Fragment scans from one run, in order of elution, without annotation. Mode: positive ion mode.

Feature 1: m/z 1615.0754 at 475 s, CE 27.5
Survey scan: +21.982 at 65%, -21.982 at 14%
m/z:124.9997 relInt:43 / m/z:146.9818 relInt:24 / m/z:184.0738 relInt:999 / m/z:185.0770 relInt:55 / m/z:622.4911 relInt:54 / m/z:1370.6368 relInt:51

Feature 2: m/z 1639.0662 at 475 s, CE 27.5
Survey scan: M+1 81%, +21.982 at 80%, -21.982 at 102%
m/z:115.9049 relInt:27 / m/z:135.4939 relInt:33 / m/z:146.9817 relInt:151 / m/z:162.8469 relInt:33 / m/z:163.7187 relInt:30 / m/z:184.0739 relInt:999 / m/z:185.0764 relInt:41 / m/z:198.4643 relInt:33 / m/z:435.4880 relInt:49 / m/z:505.7721 relInt:43 / m/z:595.4752 relInt:76 / m/z:596.4738 relInt:86 / m/z:599.5137 relInt:56 / m/z:621.4902 relInt:61 / m/z:815.8469 relInt:58 / m/z:864.0129 relInt:63

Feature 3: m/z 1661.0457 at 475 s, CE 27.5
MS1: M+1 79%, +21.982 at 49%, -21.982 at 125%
m/z:146.9818 relInt:999 / m/z:184.0739 relInt:797 / m/z:262.7229 relInt:352 / m/z:619.4738 relInt:948 / m/z:621.4872 relInt:999 / m/z:743.4631 relInt:530 / m/z:1044.3541 relInt:418 / m/z:1126.2168 relInt:465 / m/z:1215.5573 relInt:501

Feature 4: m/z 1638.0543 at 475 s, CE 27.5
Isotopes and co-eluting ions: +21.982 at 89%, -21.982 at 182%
m/z:114.5611 relInt:46 / m/z:146.9816 relInt:319 / m/z:155.9974 relInt:54 / m/z:163.9777 relInt:53 / m/z:184.0739 relInt:999 / m/z:273.9917 relInt:76 / m/z:285.2667 relInt:69 / m/z:342.8276 relInt:67 / m/z:343.3286 relInt:67 / m/z:488.9026 relInt:81 / m/z:533.6994 relInt:80 / m/z:595.4779 relInt:292 / m/z:596.4778 relInt:164 / m/z:621.4905 relInt:186 / m/z:622.4926 relInt:128 / m/z:649.9299 relInt:96 / m/z:778.5310 relInt:86 / m/z:857.9805 relInt:99 / m/z:1400.2280 relInt:115

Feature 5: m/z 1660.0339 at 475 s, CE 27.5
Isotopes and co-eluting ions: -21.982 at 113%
m/z:133.8678 relInt:200 / m/z:134.7822 relInt:207 / m/z:146.9815 relInt:999 / m/z:178.9380 relInt:252 / m/z:184.0745 relInt:333 / m/z:206.8689 relInt:288 / m/z:264.5581 relInt:272 / m/z:456.7301 relInt:382 / m/z:595.4711 relInt:553 / m/z:596.4730 relInt:412 / m/z:621.4831 relInt:600 / m/z:695.5100 relInt:911 / m/z:697.7352 relInt:375

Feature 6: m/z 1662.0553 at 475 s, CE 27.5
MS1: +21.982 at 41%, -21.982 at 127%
m/z:137.2625 relInt:128 / m/z:146.9815 relInt:575 / m/z:154.7207 relInt:132 / m/z:184.0740 relInt:999 / m/z:198.0856 relInt:126 / m/z:429.0839 relInt:182 / m/z:533.5853 relInt:167 / m/z:619.4730 relInt:480 / m/z:620.4819 relInt:307 / m/z:621.4854 relInt:640 / m/z:885.2706 relInt:230 / m/z:1178.4133 relInt:228 / m/z:1303.0847 relInt:228

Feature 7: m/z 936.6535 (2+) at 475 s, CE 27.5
m/z:133.0860 relInt:114 / m/z:137.0596 relInt:29 / m/z:164.4622 relInt:29 / m/z:182.0750 relInt:40 / m/z:185.9962 relInt:31 / m/z:192.3074 relInt:29 / m/z:213.4810 relInt:40 / m/z:309.2792 relInt:999 / m/z:309.3146 relInt:53 / m/z:310.2846 relInt:179 / m/z:593.4612 relInt:48 / m/z:1359.0304 relInt:55

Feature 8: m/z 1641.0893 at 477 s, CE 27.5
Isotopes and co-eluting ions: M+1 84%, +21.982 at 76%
m/z:125.0002 relInt:31 / m/z:146.9822 relInt:25 / m/z:184.0739 relInt:999 / m/z:621.4899 relInt:22 / m/z:782.5707 relInt:21

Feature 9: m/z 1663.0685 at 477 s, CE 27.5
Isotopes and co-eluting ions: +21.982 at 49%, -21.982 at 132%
m/z:115.2432 relInt:47 / m/z:125.3423 relInt:57 / m/z:135.6312 relInt:59 / m/z:146.9824 relInt:639 / m/z:153.8927 relInt:66 / m/z:160.2069 relInt:59 / m/z:162.9745 relInt:62 / m/z:184.0740 relInt:565 / m/z:260.7702 relInt:70 / m/z:262.5252 relInt:71 / m/z:464.4497 relInt:83 / m/z:595.4731 relInt:213 / m/z:599.5100 relInt:130 / m/z:621.4881 relInt:999 / m/z:622.4929 relInt:152 / m/z:745.4769 relInt:443 / m/z:804.5535 relInt:503 / m/z:842.1314 relInt:111 / m/z:1153.4053 relInt:111 / m/z:1558.0496 relInt:126

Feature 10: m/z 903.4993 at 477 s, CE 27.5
m/z:74.8890 relInt:28 / m/z:91.9487 relInt:50 / m/z:91.9537 relInt:61 / m/z:102.0882 relInt:33 / m/z:114.8407 relInt:29 / m/z:286.9667 relInt:23 / m/z:286.9910 relInt:999 / m/z:305.0028 relInt:42 / m/z:903.5032 relInt:198

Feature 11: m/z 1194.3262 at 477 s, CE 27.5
m/z:86.0970 relInt:575 / m/z:91.9510 relInt:655 / m/z:146.9823 relInt:999 / m/z:242.9982 relInt:160 / m/z:446.0698 relInt:150 / m/z:599.5018 relInt:162 / m/z:619.4722 relInt:423 / m/z:621.4879 relInt:861 / m/z:645.4831 relInt:169 / m/z:804.5426 relInt:285

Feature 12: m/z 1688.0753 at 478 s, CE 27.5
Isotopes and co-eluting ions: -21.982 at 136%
m/z:117.0077 relInt:133 / m/z:123.5187 relInt:114 / m/z:126.6590 relInt:137 / m/z:145.1214 relInt:142 / m/z:146.9818 relInt:645 / m/z:183.5855 relInt:184 / m/z:184.0737 relInt:999 / m/z:198.4452 relInt:153 / m/z:242.5153 relInt:164 / m/z:516.4620 relInt:231 / m/z:621.4892 relInt:593 / m/z:622.4915 relInt:378 / m/z:645.4833 relInt:228 / m/z:745.4785 relInt:400 / m/z:804.5544 relInt:395 / m/z:1597.0050 relInt:247

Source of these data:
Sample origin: Mus musculus
MS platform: Thermo Q Exactive Orbitrap
Study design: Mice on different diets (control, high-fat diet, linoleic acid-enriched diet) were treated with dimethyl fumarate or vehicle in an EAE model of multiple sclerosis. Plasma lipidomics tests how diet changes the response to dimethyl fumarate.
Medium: linoleic acid-enriched diet
Treatment: vehicle
Material: blood plasma
Sample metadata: chromatography: Reversed phase; Thermo Acclaim C30 (150 x 2.1mm,3um); sample source: Plasma
Project: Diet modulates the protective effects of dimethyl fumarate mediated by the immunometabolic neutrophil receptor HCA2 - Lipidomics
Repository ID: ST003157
